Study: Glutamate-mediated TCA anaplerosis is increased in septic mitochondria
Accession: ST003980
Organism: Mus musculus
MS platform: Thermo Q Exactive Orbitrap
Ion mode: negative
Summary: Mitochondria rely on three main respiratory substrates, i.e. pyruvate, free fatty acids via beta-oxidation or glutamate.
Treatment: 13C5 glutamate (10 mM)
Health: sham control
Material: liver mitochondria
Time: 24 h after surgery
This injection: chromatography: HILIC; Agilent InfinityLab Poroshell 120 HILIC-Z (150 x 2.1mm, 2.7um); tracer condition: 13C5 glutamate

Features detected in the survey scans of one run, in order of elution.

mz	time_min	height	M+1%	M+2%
236.993	19.47	2.1e5	-	-
447.036	19.48	5.8e5	-	-
187.010	19.48	5.1e5	14	-
383.118	19.48	3.3e5	-	-
185.031	19.48	2.2e5	-	-
367.030	19.48	2.2e5	-	-
209.005	19.48	2.2e5	-	-
365.033	19.49	1.4e6	-	-
359.016	19.49	2.3e5	-	-
269.014	19.49	2.2e5	-	-
311.061	19.49	2.0e5	-	-
381.010	19.50	1.4e6	11	-
189.009	19.50	1.1e6	6	-
237.075	19.50	5.7e5	-	-
174.993	19.50	3.4e5	-	-
399.096	19.50	2.7e5	21	-
301.115	19.50	2.6e5	-	-
327.056	19.50	2.2e5	-	-
463.014	19.51	4.5e5	-	-
103.040	19.52	4.8e6	-	-
299.007	19.53	2.3e6	9	2
110.976	19.53	1.9e6	-	-
127.015	19.53	1.5e6	-	-
111.082	19.53	1.1e6	8	-
115.921	19.53	9.9e5	-	-
116.929	19.53	6.0e5	-	-
126.905	19.53	5.0e5	-	-
136.041	19.53	4.1e5	-	-
202.988	19.54	6.5e5	-	-
155.072	19.54	4.6e5	-	-
261.030	19.54	3.5e5	-	-
245.035	19.54	3.3e5	-	-
220.997	19.54	2.9e5	-	-
284.991	19.54	2.0e5	-	-
189.980	19.57	2.6e5	-	-
317.093	19.59	4.5e5	14	-
214.182	19.63	3.4e6	-	-
119.035	19.63	2.1e5	-	-
137.025	19.74	9.9e5	8	-
240.125	19.75	2.9e5	-	-
